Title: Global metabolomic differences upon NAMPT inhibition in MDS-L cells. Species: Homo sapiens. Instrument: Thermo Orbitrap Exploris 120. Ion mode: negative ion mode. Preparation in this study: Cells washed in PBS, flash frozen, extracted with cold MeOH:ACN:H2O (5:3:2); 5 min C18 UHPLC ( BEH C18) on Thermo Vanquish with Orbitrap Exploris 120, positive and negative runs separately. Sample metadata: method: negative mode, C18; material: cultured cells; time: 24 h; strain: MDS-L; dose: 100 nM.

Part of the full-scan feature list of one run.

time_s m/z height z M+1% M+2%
43 268.942 2.4e6 - - -
43 498.957 6.2e5 - - -
43 584.863 5.2e5 - - -
43 668.863 4.5e5 - - -
44 282.958 4.5e6 - - -
44 104.954 2.6e6 - - -
44 342.895 5.6e5 - - -
44 644.819 4.9e5 - - -
45 378.956 6.6e5 - - -
45 74.962 4.5e5 - - -
45 726.822 4.4e5 - - -
45 364.961 3.2e6 - - -
45 608.908 6.0e5 - - -
45 378.930 5.2e5 - - -
45 668.947 4.6e5 - - -
46 444.985 6.6e6 1 12 35
46 364.979 3.3e6 - - -
46 446.964 1.7e6 1 10 -
46 402.974 9.0e5 - - -
46 690.911 7.9e5 - - -
46 666.949 6.7e5 - - -
46 526.904 4.7e5 - - -
46 676.895 4.5e5 - - -
46 181.009 1.7e6 - - -
46 363.985 1.0e6 - - -
46 526.988 3.6e6 1 14 29
46 320.971 1.1e6 - - -
46 610.970 6.0e5 - - -
46 484.978 4.6e5 - - -
47 608.991 2.3e6 1 17 36
47 594.975 1.4e6 - - -
47 528.967 1.1e6 - - -
47 550.949 8.6e5 - - -
47 460.959 6.4e5 - - -
47 676.978 5.6e5 - - -
47 772.914 4.8e5 - - -
47 542.962 4.5e5 - - -
47 690.994 1.2e6 1 22 36
47 632.952 9.9e5 - - -
47 772.995 5.5e5 - - -
47 700.939 4.5e5 - - -
47 714.955 1.0e6 1 25 24
47 796.958 7.0e5 1 35 -
47 305.023 3.6e7 - - -
47 387.026 3.3e7 1 11 2
47 469.029 2.3e7 1 13 3
47 373.010 1.1e7 1 12 3
47 291.007 1.0e7 1 7 -
47 455.014 8.1e6 - - -
47 537.017 5.6e6 - - -
47 143.021 9.4e5 - - -
47 128.005 6.6e5 - - -
47 783.026 5.4e5 1 30 -
47 702.026 4.6e5 - - -
48 209.004 3.2e6 - - -
48 523.001 1.3e6 - - -
48 224.023 9.7e5 - - -
48 346.019 5.0e5 - - -
48 687.007 4.9e5 - - -
48 413.003 1.6e6 1 12 -
48 331.000 1.5e6 - - -
48 396.972 7.8e5 - - -
48 427.019 4.1e6 1 12 -
48 739.000 2.4e6 - - -
48 509.022 2.3e6 1 17 -
48 560.978 1.3e6 - - -
48 642.981 1.1e6 - - -
48 212.090 9.3e5 - - -
48 478.975 9.0e5 - - -
48 591.025 8.3e5 1 13 -
48 634.994 6.7e5 1 34 -
48 614.986 6.4e5 - - -
48 388.984 6.3e5 - - -
48 664.984 4.9e5 - - -
49 141.017 1.0e8 1 4 -
49 127.001 2.0e7 - - -
49 223.020 1.4e7 - - -
49 345.016 5.4e6 - - -
49 99.006 4.6e6 - - -
49 181.009 4.0e6 1 5 -
49 263.013 3.2e6 - - -
49 492.991 2.1e6 1 17 6
49 113.022 1.2e6 - - -
49 605.004 7.7e5 1 26 -
49 84.991 6.6e5 - - -
49 166.994 6.6e5 - - -
49 762.961 6.1e5 - - -
49 696.989 6.0e5 - - -
49 130.087 5.6e5 - - -
49 442.993 5.3e5 - - -
49 750.980 5.1e5 - - -
49 620.966 4.6e5 - - -
49 551.032 1.4e7 - - -
49 574.994 2.7e6 - - -
49 456.017 1.2e6 - - -
49 903.006 1.0e6 1 26 -
49 495.006 9.7e5 - - -
49 538.020 9.0e5 1 22 -
49 806.987 8.3e5 - - -
49 668.977 7.8e5 - - -
49 248.997 7.4e5 - - -
49 844.964 7.0e5 1 22 16
49 926.967 6.9e5 1 21 -
49 879.044 6.0e5 1 32 -
49 680.958 6.0e5 - - -
49 633.035 7.8e6 1 19 6
49 715.039 4.4e6 1 20 -
49 701.023 1.9e6 - - -
49 615.995 6.3e5 - - -
49 627.976 5.5e5 1 45 -
49 661.970 5.5e5 - - -
49 784.973 4.5e5 - - -
49 124.002 4.4e5 - - -
50 731.013 8.4e5 1 31 -
50 470.988 7.9e5 - - -
50 649.989 5.9e5 - - -
50 709.979 5.4e5 2 68 -
50 575.997 4.7e5 - - -
50 619.020 3.3e6 1 17 5
50 552.036 2.2e6 1 24 -
50 410.987 2.1e6 - - -
50 403.000 2.0e6 1 13 -
50 567.006 1.9e6 1 19 8
50 649.009 1.4e6 1 18 -
50 697.998 7.8e5 2 43 -
50 888.990 5.5e5 - - -
50 813.995 5.4e5 - - -
50 780.001 4.6e5 - - -
50 778.992 4.5e5 - - -
50 586.974 4.5e5 2 44 -
50 306.026 3.1e6 1 20 -
50 656.997 2.6e6 - - -
50 485.003 1.9e6 - - -
50 821.003 1.7e6 1 19 7
50 797.041 1.2e6 - - -
50 724.984 1.0e6 - - -
50 740.003 4.9e5 - - -
51 731.992 5.0e5 - - -
51 552.991 7.7e5 - - -
51 590.968 5.5e5 1 16 -
52 320.997 1.1e6 - - -
52 672.971 4.6e5 - - -
52 80.917 5.6e5 - - -
52 360.989 4.7e5 - - -
52 156.991 7.3e5 - - -
52 532.983 4.9e5 - - -
53 246.981 1.4e6 - - -
53 328.984 9.6e5 1 11 -
54 102.957 4.4e5 - - -
54 130.087 4.7e5 - - -
55 232.966 4.6e5 1 6 -
55 204.971 4.8e5 - - -
58 126.965 9.2e5 - - -
61 126.965 8.8e5 - - -
64 134.895 4.7e5 - - -
72 217.003 6.9e5 - - -
73 83.025 6.0e5 - - -
105 241.083 4.8e5 - - -
106 261.134 6.4e5 1 14 -
107 168.989 2.5e6 - - -
107 353.049 1.8e6 1 21 -
107 234.976 1.6e6 - - -
107 212.979 1.2e6 - - -
107 236.971 6.2e5 - - -
107 333.091 8.4e6 1 17 4
107 192.049 6.6e6 1 11 4
107 289.102 1.8e6 1 16 4
107 235.974 1.5e6 - - -
107 215.129 5.4e5 1 14 -
108 221.082 1.2e6 1 14 -
108 214.145 9.2e5 1 13 -
108 241.072 7.2e5 2 29 -
108 417.213 4.9e5 1 20 -
109 248.080 4.6e6 2 23 -
109 149.061 1.2e6 1 10 -
109 179.057 8.5e5 1 7 7
109 431.229 8.5e5 1 21 -
109 255.088 5.8e5 2 29 -
109 171.103 5.3e5 1 11 -
109 185.118 4.9e5 1 12 -
110 161.046 1.3e6 1 5 -
110 228.161 1.1e6 1 13 -
110 229.145 6.0e5 1 12 -
110 331.140 6.1e5 - - -
110 315.181 5.2e5 1 20 -
110 318.980 4.9e5 - - -
110 187.134 1.0e6 1 12 -
110 329.161 4.8e5 1 23 -
110 271.119 4.4e5 - - -
111 103.040 4.8e5 - - -
111 299.044 1.9e6 - - -
111 447.134 1.5e6 1 26 -
111 243.160 2.1e6 1 14 -
111 310.164 4.4e5 1 15 -
111 242.176 2.0e7 1 13 1
111 412.966 6.2e5 - - -
111 368.976 5.4e5 - - -
111 78.919 5.1e5 - - -
111 317.161 4.4e5 1 17 -
112 221.067 8.3e5 - - -
112 286.083 6.3e5 1 32 7
112 253.145 5.5e5 1 18 -
112 201.150 5.2e5 1 16 -
112 239.078 2.6e7 1 7 7
112 299.099 8.4e6 1 8 7
112 285.083 6.8e6 1 7 7
112 275.054 4.8e6 1 7 39
112 240.077 2.5e6 1 12 5
112 300.098 7.1e5 1 22 -
113 207.106 8.4e5 - - -
114 129.092 7.7e5 1 8 -
114 207.106 9.4e5 - - -
114 215.165 9.4e5 1 15 -
115 297.153 8.3e6 1 16 5
115 265.148 6.1e6 1 14 4
115 293.176 1.8e6 1 16 -
115 213.150 1.5e6 1 16 -
115 165.041 6.3e5 - - -
115 207.106 9.5e5 - - -
116 123.902 5.1e5 - - -
116 127.001 1.7e6 - - -
116 161.100 4.7e5 - - -
117 311.169 1.9e7 1 19 5
117 279.164 9.3e5 1 13 -
117 309.174 1.7e6 1 15 -
117 237.098 7.2e5 1 9 -
117 222.121 5.4e5 1 19 -
117 207.106 1.1e6 1 10 -
117 221.121 9.4e6 1 11 1
118 143.108 6.3e6 1 8 -
118 141.017 4.5e6 - - -
118 353.200 1.2e6 1 16 -
118 325.184 1.8e7 1 21 4
118 397.227 5.8e5 1 23 -
118 421.227 5.2e5 1 19 -
118 293.180 2.1e6 1 12 -
118 323.190 4.5e5 - - -
119 149.061 5.2e5 1 14 -
120 132.868 7.0e5 - - -
120 339.200 9.1e6 1 20 5
120 277.145 5.2e5 1 13 -
120 307.195 1.1e6 1 14 -
120 270.207 6.2e5 1 16 -
120 337.206 7.9e5 1 18 -
120 215.165 6.6e5 1 12 -
121 473.283 1.4e6 1 25 -
121 381.232 5.6e5 1 20 -
121 417.211 6.1e5 1 22 -
122 207.106 8.8e5 - - -
122 223.798 6.8e5 - - -
122 351.221 5.6e5 1 20 37
122 425.258 4.4e5 1 25 -
122 221.801 5.9e5 - - -
123 157.123 3.9e6 1 11 -
123 436.343 5.0e5 - - -
124 366.222 4.8e5 - - -
124 450.359 1.0e6 - - -
124 449.249 5.9e5 2 47 -
124 123.902 9.9e5 - - -
125 78.919 5.5e5 - - -
125 80.917 6.9e5 - - -
126 223.028 2.1e6 1 4 8
126 239.060 5.3e6 1 6 11
126 240.059 7.7e5 1 9 -
126 818.592 7.9e5 - - -
127 123.902 8.4e5 - - -
127 132.868 5.5e5 - - -
127 239.129 9.8e5 1 13 -
127 792.576 6.5e5 - - -
128 465.305 6.3e5 1 32 -
128 243.197 8.2e5 1 14 -
128 257.176 5.7e5 - - -
129 207.139 1.5e6 1 14 -
129 80.917 6.5e5 - - -
129 445.200 1.6e6 1 26 -
129 431.184 1.2e6 1 17 -
129 421.156 6.1e5 1 21 44
130 157.123 7.2e6 1 10 -
130 366.222 1.0e6 - - -
130 365.164 3.7e6 1 11 -
130 134.895 2.7e6 - - -
130 136.892 9.3e5 - - -
130 487.419 8.0e5 1 42 -
130 456.203 7.1e5 1 25 -
130 473.218 6.2e7 1 28 5
130 459.202 1.6e7 1 27 5
130 449.174 6.2e6 1 29 30
130 429.180 8.4e5 1 17 -
130 383.175 6.5e5 1 18 15
130 443.141 5.7e5 - - -
130 571.328 5.1e5 1 42 -
130 453.271 2.1e6 - - -
130 126.965 1.2e6 - - -
131 255.197 8.8e5 1 16 -
131 211.134 3.1e6 1 14 -
131 112.986 9.6e5 - - -
131 353.200 6.4e5 - - -
132 352.206 1.1e6 1 15 -
132 306.201 1.1e6 1 10 -
132 618.477 5.2e5 1 40 -
132 313.238 1.3e6 1 23 -
132 377.290 7.2e5 - - -
132 126.965 1.1e6 - - -
132 127.001 9.7e5 - - -
132 413.197 8.6e5 1 29 -
132 255.233 7.7e5 - - -
132 78.919 7.5e5 - - -
132 80.917 6.9e5 - - -
132 403.289 6.3e5 - - -
132 449.294 6.0e5 1 23 43
133 351.203 8.7e6 - - -
133 411.170 1.4e6 1 15 11
133 306.197 6.2e5 - - -
133 375.294 2.2e7 1 19 2
133 390.312 1.5e7 - - -
133 365.218 1.2e7 1 15 7
133 305.197 9.4e6 - - -
133 519.391 1.9e6 1 34 -
133 417.341 8.6e5 - - -
133 117.929 7.9e5 - - -
133 307.194 6.6e5 - - -
133 428.874 6.4e5 - - -
133 430.871 5.8e5 - - -
134 83.050 2.0e6 1 10 -
134 315.254 1.8e6 1 19 -
134 257.176 1.3e8 1 15 1
134 339.179 2.4e6 1 23 -
134 515.359 1.8e6 1 31 -
134 325.163 1.7e6 1 16 -
134 446.170 9.0e5 1 19 13
134 671.380 9.0e5 1 45 -
134 534.409 8.8e5 - - -
134 303.181 7.3e5 - - -
134 315.135 6.8e5 1 17 32
134 353.164 6.8e5 - - -
134 225.150 4.5e5 1 19 -
134 587.471 9.8e6 1 39 6
134 563.381 4.4e6 1 33 4
134 443.242 3.4e6 1 21 37
134 419.151 2.1e6 1 18 51
134 127.040 1.8e6 1 6 -
134 183.139 1.8e6 1 13 -
134 470.261 1.4e6 1 25 -
134 665.449 1.2e6 1 40 -
134 537.341 6.8e5 1 31 -
134 283.264 5.8e5 - - -
134 641.358 5.2e5 1 37 -
134 731.568 4.7e5 1 65 -
134 389.309 6.5e7 - - -
134 313.079 3.4e6 - - -
134 391.306 2.0e6 - - -
134 391.315 1.6e6 - - -
134 315.075 5.9e5 - - -
134 314.077 5.6e5 - - -
134 297.047 5.2e5 - - -
134 469.282 5.0e5 - - -
135 171.139 6.3e6 1 10 -
136 501.435 1.1e6 1 28 -
136 243.197 1.0e6 1 21 -
136 477.344 4.9e5 1 31 -
136 341.174 4.3e6 1 13 41
136 127.001 8.4e5 - - -
137 407.265 1.3e6 - - -
137 173.046 7.2e5 - - -
137 271.228 8.4e5 1 20 -
138 467.287 6.0e6 1 22 4
138 365.265 5.4e6 - - -
138 885.550 4.3e6 1 47 23
138 533.406 2.5e6 - - -
138 265.148 2.0e6 - - -
138 367.262 1.9e6 - - -
138 425.185 1.8e6 - - -
138 325.184 1.7e6 1 23 8
138 339.200 9.8e5 - - -
138 511.358 7.4e5 - - -
138 173.046 6.9e5 - - -
138 309.174 5.3e5 - - -
138 103.040 4.6e5 - - -
138 311.169 2.3e6 - - -
138 297.153 8.3e5 - - -
138 392.309 5.6e5 - - -
138 525.201 5.2e5 - - -
138 533.352 4.9e5 - - -
138 454.274 4.8e5 - - -
138 293.179 4.4e5 - - -
139 269.212 8.7e5 1 20 -
140 173.046 7.4e5 - - -
140 80.917 7.1e5 - - -
141 185.155 8.4e5 - - -
141 82.954 4.7e5 - - -
141 233.155 6.5e5 1 18 -
142 366.269 1.0e6 - - -
142 366.222 1.0e6 - - -
142 165.041 6.5e5 - - -
143 173.046 8.5e5 - - -
144 366.222 7.2e5 - - -
145 205.160 7.0e6 1 14 -
146 366.222 8.4e5 - - -
146 80.917 6.3e5 - - -
147 213.186 4.8e5 1 13 -
